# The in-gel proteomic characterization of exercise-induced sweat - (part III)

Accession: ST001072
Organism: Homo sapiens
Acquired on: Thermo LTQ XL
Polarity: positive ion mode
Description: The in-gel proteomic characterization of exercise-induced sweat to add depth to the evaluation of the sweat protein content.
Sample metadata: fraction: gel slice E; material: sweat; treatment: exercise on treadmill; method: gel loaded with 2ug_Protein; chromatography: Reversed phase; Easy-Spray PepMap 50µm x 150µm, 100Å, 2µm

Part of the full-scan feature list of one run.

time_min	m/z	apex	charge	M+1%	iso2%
42.08	1337.408	9.9e4	-	-	-
42.08	1791.555	9.7e4	-	-	-
42.08	1392.629	7.7e4	-	-	-
42.08	1401.829	7.0e4	-	-	-
42.08	1358.452	6.3e4	-	-	-
42.08	1145.095	5.6e4	-	-	-
42.22	1398.033	2.8e5	-	-	-
42.22	1366.620	2.2e5	-	-	-
42.22	1436.447	2.2e5	-	-	-
42.22	1551.241	2.1e5	2	156	-
42.22	1398.430	2.0e5	-	-	-
42.22	1398.230	2.0e5	-	-	-
42.22	1436.647	1.6e5	1	34	-
42.22	1744.036	1.3e5	1	49	-
42.22	1401.630	9.7e4	-	-	-
42.22	1558.249	8.9e4	2	186	-
42.22	1397.830	8.4e4	-	-	-
42.22	1655.558	8.1e4	-	-	-
42.22	1399.825	6.6e4	-	-	-
42.22	1479.662	6.0e4	-	-	-
42.22	1474.659	5.9e4	-	-	-
42.22	1381.801	5.7e4	-	-	-
42.32	1666.509	2.6e5	-	-	-
42.32	1662.504	2.4e5	2	247	-
42.32	1666.259	2.4e5	2	106	-
42.32	1355.121	2.4e5	-	-	-
42.32	1359.618	1.7e5	-	-	-
42.32	1409.835	1.6e5	-	-	-
42.32	1664.259	1.3e5	-	-	-
42.32	1626.341	1.2e5	-	-	-
42.32	1337.008	1.2e5	-	-	-
42.32	589.260	1.2e5	-	-	-
42.32	1413.636	9.0e4	-	-	-
42.32	1369.018	8.6e4	-	-	-
42.32	1368.817	8.3e4	1	75	-
42.32	1369.219	8.0e4	-	-	-
42.32	1707.775	7.6e4	-	-	-
42.32	1371.616	6.8e4	-	-	-
42.32	1412.231	6.3e4	-	-	-
42.32	1411.634	5.9e4	-	-	-
42.43	1034.498	1.2e5	-	-	-
42.43	1336.407	1.1e5	-	-	-
42.43	1585.526	9.6e4	-	-	-
42.43	1296.929	7.8e4	-	-	-
42.43	1297.100	5.8e4	-	-	-
42.53	1477.659	1.0e5	-	-	-
42.53	1555.919	9.5e4	-	-	-
42.53	1337.808	8.0e4	-	-	-
42.53	1555.718	7.9e4	-	-	-
42.53	1295.094	6.6e4	-	-	-
42.53	1295.423	6.4e4	-	-	-
42.53	1295.256	6.4e4	-	-	-
42.67	1407.434	2.4e5	1	43	-
42.67	1407.632	2.2e5	-	-	-
42.67	1407.833	2.2e5	-	-	-
42.67	1399.032	1.5e5	-	-	-
42.67	1367.216	1.3e5	-	-	-
42.67	1399.232	1.2e5	-	-	-
42.67	1399.624	1.2e5	-	-	-
42.67	1408.234	1.2e5	-	-	-
42.67	1408.028	1.1e5	-	-	-
42.67	1294.598	1.1e5	-	-	-
42.67	1367.018	1.1e5	-	-	-
42.67	1438.643	9.7e4	-	-	-
42.67	1477.461	9.2e4	-	-	-
42.81	904.863	2.8e5	-	-	-
42.81	1334.608	2.0e5	-	-	-
42.81	1334.805	1.5e5	-	-	-
42.81	1335.004	1.5e5	-	-	-
42.81	1406.140	1.4e5	-	-	-
42.81	1667.755	9.5e4	-	-	-
42.81	1400.429	7.8e4	-	-	-
42.81	1667.505	7.4e4	-	-	-
42.81	1468.855	6.9e4	-	-	-
42.81	1368.619	6.6e4	-	-	-
42.81	1471.451	5.2e4	-	-	-
42.81	1345.614	4.9e4	-	-	-
42.95	1441.644	8.0e4	-	-	-
42.95	1477.856	6.5e4	-	-	-
43.08	1474.459	1.4e5	-	-	-
43.08	1465.253	1.2e5	-	-	-
43.08	1438.245	5.5e4	-	-	-
43.21	1396.226	2.5e5	-	-	-
43.21	1758.539	1.2e5	1	60	-
43.21	1437.044	1.2e5	-	-	-
43.21	1743.783	7.6e4	-	-	-
43.21	1474.859	6.8e4	-	-	-
43.21	1408.829	5.6e4	-	-	-
43.34	1364.217	1.3e5	-	-	-
43.34	1364.417	8.0e4	-	-	-
43.34	1335.603	5.6e4	-	-	-
43.34	1748.535	5.5e4	-	-	-
43.48	1189.570	2.6e5	1	91	-
43.48	1664.005	1.2e5	-	-	-
43.48	1755.791	4.4e4	-	-	-
43.59	1309.360	6.6e4	-	-	-
43.70	1227.926	1.8e5	-	-	-
43.70	904.470	1.2e5	-	-	-
43.70	1309.157	1.0e5	-	-	-
43.70	1684.562	8.1e4	-	-	-
43.70	1309.559	5.2e4	-	-	-
43.82	1166.505	2.8e5	-	-	-
43.82	899.129	2.7e5	-	-	-
43.82	1166.707	2.2e5	-	-	-
43.82	512.196	8.3e4	-	-	-
43.95	1125.689	2.8e5	-	-	-
43.95	1125.890	2.7e5	-	-	-
43.95	1096.879	2.6e5	-	-	-
43.95	1827.061	2.5e5	-	-	-
43.95	1125.288	2.3e5	-	-	-
43.95	1826.817	2.2e5	1	72	-
43.95	1827.314	2.1e5	-	-	-
43.95	1166.104	2.1e5	-	-	-
43.95	1165.904	1.8e5	-	-	-
43.95	1370.097	1.8e5	2	115	-
43.95	1468.253	1.7e5	-	-	-
43.95	1827.564	1.5e5	-	-	-
43.95	1468.055	1.5e5	-	-	-
43.95	1369.845	1.4e5	2	130	-
43.95	1126.091	1.3e5	-	-	-
43.95	1206.037	8.1e4	2	171	-
43.95	1198.716	7.2e4	-	-	-
44.05	797.560	1.1e5	-	-	-
44.05	1468.453	9.7e4	-	-	-
44.12	470.238	1.8e5	-	-	-
44.12	1467.653	1.6e5	1	57	-
44.12	1362.715	1.6e5	-	-	-
44.12	1232.070	1.5e5	2	125	-
44.12	1467.853	1.3e5	-	-	-
44.12	1228.328	9.9e4	-	-	-
44.12	1147.345	9.7e4	-	-	-
44.12	1115.332	7.8e4	-	-	-
44.18	1240.055	2.7e5	1	78	-
44.18	539.252	2.7e5	-	-	-
44.18	1363.701	2.6e5	1	63	-
44.18	1333.655	2.5e5	-	-	-
44.18	611.042	2.5e5	2	74	-
44.18	487.213	2.5e5	-	-	-
44.18	600.296	2.4e5	-	-	-
44.18	802.156	2.3e5	-	-	-
44.18	1229.066	2.2e5	2	139	-
44.18	498.249	2.1e5	2	45	-
44.18	1292.666	2.1e5	1	61	-
44.18	1097.531	2.1e5	-	-	-
44.18	1655.853	2.0e5	1	86	-
44.18	1240.556	2.0e5	2	106	-
44.18	802.332	1.9e5	-	-	-
44.18	1291.679	1.9e5	-	-	-
44.18	1224.090	1.8e5	-	-	-
44.18	822.050	1.8e5	-	-	-
44.18	1066.530	1.6e5	-	-	-
44.18	1114.833	1.5e5	-	-	-
44.18	1122.552	1.4e5	-	-	-
44.18	819.712	1.4e5	3	96	-
44.18	590.310	1.3e5	-	-	-
44.18	1467.048	1.0e5	-	-	-
44.18	1471.250	1.0e5	-	-	-
44.18	816.394	8.3e4	-	-	-
44.25	816.728	2.5e5	-	-	-
44.25	1228.128	2.1e5	-	-	-
44.25	925.644	2.1e5	-	-	-
44.25	801.690	2.0e5	3	172	-
44.25	1235.074	1.7e5	2	111	-
44.25	434.221	1.3e5	-	-	-
44.25	925.813	1.2e5	-	-	-
44.25	1461.249	1.1e5	-	-	-
44.32	1182.074	2.3e5	2	93	-
44.32	1300.639	2.0e5	-	-	-
44.32	922.439	2.0e5	1	93	-
44.32	1154.295	1.3e5	-	-	-
44.41	1179.009	1.5e5	2	85	-
44.41	901.663	1.4e5	-	-	-
44.53	1154.896	1.9e5	-	-	-
44.53	1465.853	1.9e5	-	-	-
44.53	1179.257	1.6e5	-	-	-
44.53	1466.050	1.4e5	-	-	-
44.53	1149.036	5.6e4	-	-	-
44.65	1154.696	1.7e5	-	-	-
44.65	906.461	9.2e4	-	-	-
44.78	1110.583	1.9e5	2	97	-
44.78	922.814	1.6e5	3	98	-
44.78	1110.179	1.0e5	-	-	-
44.78	795.275	9.9e4	-	-	-
44.78	921.645	8.1e4	-	-	-
44.89	962.510	2.3e5	-	-	-
44.89	878.436	2.0e5	1	39	-
44.89	1143.345	1.4e5	2	76	-
44.89	924.315	1.3e5	-	-	-
44.89	958.132	1.3e5	3	143	-
44.89	820.747	1.2e5	3	144	-
44.89	779.367	1.1e5	-	-	-
44.89	1035.557	1.1e5	-	-	-
44.89	923.315	1.1e5	-	-	-
44.89	1111.334	1.1e5	-	-	-
44.89	1117.179	9.8e4	-	-	-
44.89	795.560	9.6e4	-	-	-
44.89	1109.976	9.3e4	-	-	-
44.89	991.520	9.2e4	-	-	-
44.89	1165.905	8.2e4	-	-	-
44.89	963.010	8.1e4	-	-	-
